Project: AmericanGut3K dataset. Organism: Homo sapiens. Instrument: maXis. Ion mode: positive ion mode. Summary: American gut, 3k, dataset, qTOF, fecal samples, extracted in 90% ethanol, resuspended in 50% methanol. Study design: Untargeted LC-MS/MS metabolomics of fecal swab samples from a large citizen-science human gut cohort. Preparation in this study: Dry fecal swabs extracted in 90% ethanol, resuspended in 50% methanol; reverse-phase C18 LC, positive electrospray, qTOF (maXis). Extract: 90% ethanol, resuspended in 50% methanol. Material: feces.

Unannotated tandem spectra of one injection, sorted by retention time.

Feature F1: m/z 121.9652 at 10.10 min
112.647 : 3
121.966 : 100

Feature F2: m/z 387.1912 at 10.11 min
162.049 : 20
169.041 : 16
191.013 : 18
210.064 : 21
219.148 : 15
279.193 : 15
283.144 : 15
319.060 : 20
341.196 : 15
342.201 : 20
345.127 : 13
385.173 : 15
385.247 : 100
385.283 : 28

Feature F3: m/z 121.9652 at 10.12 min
89.112 : 4
121.966 : 100

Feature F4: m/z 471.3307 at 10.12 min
97.101 : 7
104.012 : 6
148.013 : 8
149.059 : 8
170.028 : 5
184.887 : 8
192.010 : 7
276.108 : 5
336.984 : 5
343.978 : 6
385.804 : 5
400.984 : 9
401.080 : 6
402.269 : 6
404.982 : 6
437.227 : 7
468.557 : 10
469.238 : 5
469.339 : 5
469.416 : 5
469.541 : 7
471.328 : 100

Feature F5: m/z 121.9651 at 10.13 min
103.945 : 2
117.983 : 2
121.966 : 100

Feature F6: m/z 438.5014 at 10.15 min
90.977 : 2
98.986 : 40
100.993 : 3
129.082 : 2
158.965 : 3
172.993 : 2
211.768 : 3
234.014 : 2
239.144 : 3
239.991 : 3
242.289 : 3
258.011 : 2
268.999 : 2
270.946 : 3
286.964 : 3
303.123 : 3
326.001 : 3
353.203 : 2
353.234 : 2
370.211 : 2
371.158 : 3
372.950 : 3
373.222 : 3
377.165 : 2
395.101 : 3
395.262 : 2
422.962 : 2
438.504 : 100

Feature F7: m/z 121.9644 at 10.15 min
85.671 : 6
121.966 : 100

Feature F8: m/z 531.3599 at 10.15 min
90.977 : 70
101.071 : 26
139.985 : 36
158.965 : 26
175.039 : 43
190.018 : 27
226.949 : 100
228.211 : 25
268.171 : 25
294.058 : 27
298.969 : 26
333.295 : 40
361.149 : 25
362.918 : 23
367.133 : 26
411.113 : 29
477.269 : 21
489.338 : 32
490.378 : 39
515.449 : 33
528.134 : 55
528.389 : 21
528.425 : 32
529.141 : 26
529.280 : 26
529.335 : 39
529.372 : 52
529.422 : 38

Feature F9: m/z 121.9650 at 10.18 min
120.988 : 4
121.965 : 100
122.068 : 6
122.098 : 17

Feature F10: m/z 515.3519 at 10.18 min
80.949 : 73
84.045 : 73
156.948 : 57
188.101 : 59
226.952 : 57
244.090 : 50
276.947 : 61
316.984 : 50
336.980 : 39
358.165 : 36
363.789 : 61
436.347 : 59
448.987 : 50
465.976 : 86
470.319 : 73
473.174 : 45
512.400 : 48
512.500 : 100
513.289 : 36
513.324 : 66
513.495 : 66

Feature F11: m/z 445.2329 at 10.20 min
82.944 : 14
140.047 : 14
149.021 : 14
184.862 : 11
224.982 : 11
248.733 : 18
270.320 : 15
276.025 : 20
280.989 : 11
312.026 : 16
333.114 : 14
355.015 : 10
357.193 : 14
376.984 : 11
387.028 : 14
400.145 : 14
403.229 : 11
404.967 : 12
429.483 : 15
443.238 : 13
443.304 : 100
443.391 : 11

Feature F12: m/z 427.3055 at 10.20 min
101.069 : 9
111.113 : 7
158.961 : 5
159.115 : 5
162.987 : 11
190.985 : 7
192.898 : 7
216.925 : 7
226.953 : 12
326.994 : 6
333.071 : 5
360.964 : 8
386.982 : 6
397.223 : 7
407.304 : 7
425.319 : 6
427.301 : 100

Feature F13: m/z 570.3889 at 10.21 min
137.101 : 16
140.070 : 8
162.995 : 16
185.093 : 12
198.013 : 10
214.153 : 10
216.172 : 8
227.197 : 25
241.111 : 16
248.013 : 10
265.166 : 12
270.979 : 12
283.291 : 11
383.007 : 12
401.154 : 10
405.173 : 10
425.163 : 14
432.982 : 23
437.188 : 10
437.273 : 9
471.008 : 13
505.333 : 8
534.296 : 10
567.571 : 24
567.962 : 8
568.464 : 8
568.558 : 22
570.395 : 100

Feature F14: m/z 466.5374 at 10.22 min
135.005 : 5
163.000 : 4
168.994 : 3
173.129 : 4
233.020 : 4
239.144 : 3
270.323 : 5
310.964 : 4
321.135 : 6
330.974 : 4
331.186 : 3
369.138 : 4
398.906 : 3
400.958 : 5
421.363 : 4
422.360 : 3
447.024 : 7
466.536 : 100

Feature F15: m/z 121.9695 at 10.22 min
121.068 : 5
121.965 : 100
122.095 : 9

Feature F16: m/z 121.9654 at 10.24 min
80.052 : 2
83.063 : 2
103.959 : 1
121.965 : 100

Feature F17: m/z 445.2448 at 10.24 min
90.976 : 8
139.078 : 10
152.070 : 8
164.071 : 7
173.016 : 9
216.268 : 8
226.947 : 10
318.854 : 5
325.143 : 10
341.200 : 6
381.091 : 9
385.354 : 9
399.227 : 13
404.959 : 6
437.885 : 6
443.299 : 68
443.327 : 50
445.241 : 100

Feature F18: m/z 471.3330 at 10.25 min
130.945 : 45
171.143 : 49
187.070 : 59
337.986 : 53
353.161 : 65
357.209 : 33
423.358 : 100
426.414 : 43
426.940 : 39
467.321 : 51
467.517 : 39
468.294 : 92
468.420 : 43
468.471 : 45
468.545 : 59
469.173 : 41
469.331 : 43
469.381 : 53
469.421 : 53

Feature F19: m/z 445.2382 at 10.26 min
105.019 : 8
107.969 : 7
158.967 : 5
170.025 : 5
176.026 : 7
226.044 : 7
245.067 : 4
261.122 : 7
284.156 : 6
313.870 : 4
319.090 : 8
341.188 : 4
342.194 : 6
353.219 : 6
374.884 : 5
376.939 : 5
397.291 : 5
399.228 : 11
400.242 : 6
403.725 : 4
443.294 : 60
443.330 : 42
445.239 : 100

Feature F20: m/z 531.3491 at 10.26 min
90.977 : 16
91.980 : 7
173.086 : 8
210.905 : 8
220.115 : 8
226.952 : 33
231.207 : 8
235.157 : 12
242.849 : 6
255.002 : 10
290.805 : 5
306.834 : 7
315.960 : 13
317.084 : 7
324.820 : 5
362.927 : 7
369.266 : 11
413.987 : 6
443.356 : 6
488.989 : 5
497.225 : 8
508.835 : 6
528.379 : 6
529.320 : 10
529.381 : 34
531.353 : 100

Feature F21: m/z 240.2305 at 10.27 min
83.086 : 18
130.972 : 21
158.963 : 28
173.989 : 16
198.211 : 16
216.004 : 14
240.230 : 100

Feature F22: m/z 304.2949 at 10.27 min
91.055 : 27
104.009 : 25
147.013 : 30
151.046 : 25
155.964 : 77
168.036 : 73
170.026 : 26
185.052 : 32
190.017 : 73
212.207 : 34
212.238 : 100
213.243 : 26
213.978 : 25
217.106 : 18
222.975 : 27
257.996 : 30
264.137 : 20
265.129 : 26
302.300 : 26

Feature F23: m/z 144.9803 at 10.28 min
121.966 : 100
123.965 : 2
131.962 : 11
144.981 : 49

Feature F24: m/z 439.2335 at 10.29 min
98.984 : 100
124.978 : 19
147.014 : 16
165.011 : 16
170.025 : 15
173.903 : 23
175.131 : 22
177.166 : 32
209.073 : 24
214.252 : 42
218.767 : 23
259.166 : 19
292.984 : 17
304.120 : 24
304.977 : 24
317.205 : 19
387.110 : 16
391.920 : 19
398.007 : 27
398.971 : 18
437.028 : 24
437.204 : 43
437.245 : 38
437.281 : 52
439.233 : 71

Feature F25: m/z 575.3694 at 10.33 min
87.044 : 5
90.973 : 4
103.074 : 7
184.890 : 7
188.037 : 8
197.952 : 5
216.914 : 5
233.011 : 5
236.960 : 5
240.998 : 4
275.118 : 9
342.216 : 8
344.036 : 8
347.970 : 6
368.984 : 4
369.027 : 6
369.077 : 7
412.022 : 4
429.247 : 5
441.113 : 5
484.331 : 5
508.030 : 5
509.519 : 5
509.985 : 7
572.424 : 5
573.366 : 33
573.495 : 5
575.374 : 100

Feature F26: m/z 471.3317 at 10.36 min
121.100 : 5
142.941 : 8
171.140 : 7
175.033 : 6
233.030 : 6
237.068 : 5
245.109 : 5
272.990 : 6
353.160 : 5
369.007 : 5
400.986 : 6
410.383 : 8
428.979 : 6
468.546 : 9
468.983 : 6
469.273 : 16
469.313 : 13
469.409 : 5
471.331 : 100

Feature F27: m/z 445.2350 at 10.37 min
211.013 : 8
255.014 : 12
296.190 : 8
299.127 : 8
309.217 : 8
328.918 : 11
341.195 : 8
377.184 : 13
399.233 : 29
443.295 : 100

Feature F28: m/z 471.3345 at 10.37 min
204.049 : 49
216.917 : 49
226.959 : 49
305.132 : 64
334.946 : 51
346.977 : 44
445.309 : 36
468.422 : 100
468.489 : 44
468.554 : 80
469.199 : 53
469.230 : 40
469.405 : 96

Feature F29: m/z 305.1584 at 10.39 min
91.055 : 38
149.126 : 62
168.040 : 41
170.028 : 30
190.012 : 100
192.025 : 32
192.072 : 41
212.236 : 68
258.006 : 49
303.146 : 55

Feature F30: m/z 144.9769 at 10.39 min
121.966 : 100
122.969 : 3
123.966 : 2
131.961 : 12

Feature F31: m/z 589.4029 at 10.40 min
99.075 : 13
115.112 : 13
165.070 : 12
173.156 : 24
199.164 : 10
226.950 : 9
243.179 : 12
301.216 : 16
307.155 : 9
309.141 : 18
331.262 : 10
370.259 : 12
380.316 : 10
417.066 : 9
429.284 : 10
444.981 : 9
451.088 : 9
517.315 : 11
533.363 : 11
559.014 : 9
566.783 : 10
570.378 : 14
585.364 : 13
586.602 : 9
587.030 : 9
587.408 : 59
587.550 : 100
587.839 : 9

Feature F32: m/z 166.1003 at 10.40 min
83.056 : 8
84.048 : 4
123.066 : 6
123.096 : 5
124.088 : 65
125.077 : 6
126.091 : 4
148.084 : 16
150.103 : 4
166.097 : 100

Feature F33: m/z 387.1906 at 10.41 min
82.946 : 25
150.980 : 16
239.086 : 19
316.994 : 13
328.196 : 19
341.190 : 15
367.207 : 15
369.179 : 13
383.090 : 13
385.225 : 15
385.259 : 100
385.298 : 30

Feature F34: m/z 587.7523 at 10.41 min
81.034 : 38
89.056 : 44
173.134 : 33
190.018 : 41
214.152 : 46
226.969 : 52
229.961 : 37
254.054 : 35
282.276 : 49
301.218 : 38
312.302 : 35
331.273 : 38
366.939 : 40
372.238 : 63
437.242 : 46
453.170 : 41
454.991 : 38
471.015 : 35
517.372 : 56
518.999 : 32
538.266 : 32
543.221 : 30
567.418 : 35
578.022 : 37
585.392 : 60
585.438 : 35
585.566 : 100
587.760 : 40

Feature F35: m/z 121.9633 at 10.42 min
107.061 : 4
121.966 : 100

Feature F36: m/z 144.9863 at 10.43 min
121.966 : 100
123.965 : 3
131.961 : 11

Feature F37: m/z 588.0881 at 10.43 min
81.031 : 53
115.110 : 53
172.978 : 41
173.149 : 90
195.007 : 63
199.163 : 43
206.135 : 61
214.150 : 67
226.154 : 43
231.191 : 49
243.172 : 45
249.906 : 45
286.201 : 57
311.847 : 63
313.194 : 41
317.156 : 55
373.219 : 65
403.245 : 43
423.122 : 47
456.747 : 71
479.322 : 100
512.346 : 61
519.291 : 51
584.445 : 45
585.156 : 80
585.392 : 78
585.565 : 53
585.929 : 55

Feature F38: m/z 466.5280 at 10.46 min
76.927 : 86
81.073 : 57
90.975 : 69
121.102 : 91
123.112 : 69
135.005 : 74
135.115 : 60
149.130 : 71
172.111 : 71
184.881 : 51
214.258 : 51
227.199 : 63
242.286 : 100
285.943 : 51
298.973 : 77
353.147 : 49
396.972 : 69
399.243 : 51
409.386 : 66
419.002 : 54
421.334 : 60
422.954 : 57
423.324 : 54
451.314 : 66
464.257 : 63
465.000 : 74

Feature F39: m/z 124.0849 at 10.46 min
83.062 : 2
84.046 : 1
124.086 : 100

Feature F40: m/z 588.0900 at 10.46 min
81.034 : 51
173.150 : 74
217.041 : 48
243.179 : 100
271.000 : 48
272.202 : 49
301.714 : 34
314.105 : 34
332.201 : 48
358.861 : 36
387.225 : 36
403.403 : 46
485.357 : 43
584.628 : 59

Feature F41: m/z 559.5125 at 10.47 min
87.045 : 7
90.979 : 4
124.089 : 4
151.011 : 4
203.129 : 3
219.095 : 3
226.951 : 9
267.286 : 3
284.820 : 4
332.976 : 4
352.162 : 3
354.987 : 3
390.200 : 3
390.985 : 5
422.796 : 5
435.343 : 3
474.985 : 2
490.981 : 3
491.227 : 3
516.331 : 7
517.010 : 4
549.320 : 5
551.670 : 3
556.435 : 5
557.377 : 5
557.430 : 6
558.006 : 3
559.521 : 100

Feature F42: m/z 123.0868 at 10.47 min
83.062 : 20
86.121 : 7
107.061 : 6
123.091 : 100

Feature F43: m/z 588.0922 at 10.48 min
90.971 : 30
115.116 : 100
117.088 : 36
173.163 : 73
174.162 : 39
226.953 : 51
247.164 : 50
266.854 : 66
272.194 : 34
301.215 : 68
315.126 : 36
316.193 : 39
324.877 : 38
330.728 : 45
408.250 : 35
418.992 : 32
454.939 : 32
464.482 : 30
498.960 : 31
542.934 : 32
567.256 : 43
575.724 : 45
582.084 : 64
585.436 : 32

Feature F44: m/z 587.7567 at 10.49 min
81.031 : 100
101.096 : 50
104.941 : 41
117.091 : 38
147.007 : 35
173.149 : 44
215.159 : 38
216.930 : 42
226.155 : 64
247.166 : 34
249.069 : 36
254.180 : 30
272.208 : 56
280.190 : 41
286.197 : 45
289.259 : 49
302.204 : 40
309.191 : 44
363.189 : 32
378.690 : 42
379.264 : 47
404.946 : 38
437.809 : 34
544.376 : 39
579.663 : 30
584.880 : 41
585.017 : 30
585.574 : 31

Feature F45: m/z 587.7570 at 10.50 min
81.033 : 100
115.108 : 62
173.135 : 43
181.096 : 72
215.156 : 66
257.128 : 43
282.292 : 51
301.009 : 38
312.309 : 60
330.731 : 62
352.896 : 47
366.969 : 42
383.269 : 51
388.229 : 49
410.969 : 49
431.280 : 49
457.320 : 83
468.310 : 45
478.984 : 51
522.943 : 62
543.323 : 45
585.337 : 43
585.369 : 43
585.412 : 53
586.135 : 45

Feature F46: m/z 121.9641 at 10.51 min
103.952 : 5
118.960 : 9
121.966 : 100

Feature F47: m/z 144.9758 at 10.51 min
121.966 : 100
123.964 : 4
131.961 : 13
